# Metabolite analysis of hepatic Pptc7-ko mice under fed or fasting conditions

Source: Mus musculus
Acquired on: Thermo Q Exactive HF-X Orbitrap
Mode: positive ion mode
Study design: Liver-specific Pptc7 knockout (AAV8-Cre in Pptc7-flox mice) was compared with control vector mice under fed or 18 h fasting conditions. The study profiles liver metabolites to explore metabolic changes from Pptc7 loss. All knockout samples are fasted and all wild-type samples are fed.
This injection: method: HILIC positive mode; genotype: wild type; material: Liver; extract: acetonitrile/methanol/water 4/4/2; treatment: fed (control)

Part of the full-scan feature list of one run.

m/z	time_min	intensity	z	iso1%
288.2895	7.97	5.9e5	1	16
241.2035	7.97	5.8e5	2	26
151.0942	7.97	5.4e5	-	-
244.9540	7.97	3.2e5	-	-
386.2898	7.98	3.2e6	1	24
388.3056	7.98	2.6e6	1	23
340.2480	7.98	7.5e5	-	-
99.0921	7.98	6.9e5	-	-
72.0814	7.98	6.7e5	-	-
328.2480	7.98	6.4e5	-	-
148.0790	7.98	5.6e5	-	-
410.2896	7.98	3.9e5	-	-
238.9868	7.98	2.7e5	-	-
197.9604	7.98	2.6e5	-	-
468.3088	7.98	2.6e5	-	-
384.2741	7.99	2.3e6	1	24
80.9484	7.99	2.1e6	-	-
416.3369	7.99	1.5e6	-	-
414.3216	7.99	1.1e6	1	25
121.9746	7.99	9.2e5	-	-
401.3453	7.99	8.7e5	1	16
492.3682	7.99	7.4e5	1	28
96.9222	7.99	5.8e5	-	-
382.2949	7.99	4.8e5	1	28
196.8650	7.99	4.3e5	-	-
263.1752	7.99	4.2e5	-	-
198.8621	7.99	4.1e5	-	-
123.9716	7.99	3.6e5	-	-
482.3607	7.99	3.5e5	-	-
216.9811	7.99	2.7e5	-	-
231.8746	7.99	2.6e5	-	-
338.2309	7.99	2.5e5	-	-
464.3369	8.00	9.6e5	1	27
118.0865	8.00	7.4e5	-	-
214.9425	8.00	3.9e5	-	-
69.0454	8.00	2.9e5	-	-
88.0875	8.00	2.8e5	-	-
220.1365	8.01	2.9e5	-	-
361.2737	8.03	5.3e5	-	-
200.0074	8.03	5.0e5	-	-
490.3525	8.03	3.3e5	1	30
470.3841	8.04	1.6e6	1	28
462.3210	8.04	3.1e5	-	-
468.3684	8.05	1.9e6	1	30
466.3527	8.05	8.1e5	1	34
156.9839	8.05	5.2e5	-	-
174.1488	8.05	5.2e5	-	-
713.0666	8.05	5.1e5	-	-
711.0694	8.05	4.3e5	-	-
220.1178	8.06	2.7e6	-	-
302.2323	8.06	7.1e5	1	13
312.2166	8.06	3.8e5	-	-
715.0638	8.06	3.7e5	-	-
717.0608	8.06	2.6e5	-	-
300.2167	8.07	7.8e5	1	26
147.0763	8.07	2.7e5	-	-
198.0105	8.08	1.5e6	-	-
590.3216	8.08	2.9e5	-	-
444.3690	8.09	2.8e6	1	28
124.0871	8.09	1.4e6	1	7
538.3868	8.09	8.9e5	-	-
415.2110	8.09	6.3e5	1	27
438.3575	8.09	6.3e5	-	-
137.0458	8.09	5.2e5	-	-
436.3047	8.09	3.4e5	-	-
242.0996	8.09	2.9e5	-	-
149.1073	8.09	2.8e5	-	-
221.1212	8.09	2.7e5	-	-
129.1023	8.10	3.1e6	-	-
360.2743	8.10	2.1e6	-	-
136.0618	8.10	1.6e6	1	6
152.0706	8.10	1.6e6	-	-
708.5111	8.10	1.3e6	1	42
430.3526	8.10	1.1e6	-	-
114.0665	8.10	1.1e6	-	-
118.0865	8.10	1.0e6	-	-
82.9455	8.10	8.0e5	-	-
566.3217	8.10	7.9e5	1	31
144.1019	8.10	7.1e5	-	-
428.3370	8.10	6.5e5	-	-
298.2010	8.10	4.7e5	-	-
168.0767	8.10	4.1e5	-	-
202.1437	8.10	3.5e5	-	-
270.1123	8.10	3.3e5	-	-
169.0607	8.10	3.1e5	-	-
458.3473	8.10	3.1e5	-	-
484.3633	8.10	2.6e5	-	-
197.9604	8.10	2.6e5	-	-
98.9192	8.10	2.6e5	-	-
473.2645	8.11	1.6e6	1	29
274.2738	8.11	1.1e6	-	-
438.3211	8.11	1.1e6	1	36
723.5133	8.11	7.2e5	-	-
230.2478	8.11	6.7e5	-	-
412.3408	8.11	5.8e5	-	-
102.0918	8.11	5.0e5	-	-
460.2689	8.11	4.5e5	-	-
330.2272	8.11	3.8e5	-	-
97.0765	8.11	3.1e5	-	-
400.3064	8.11	3.0e5	-	-
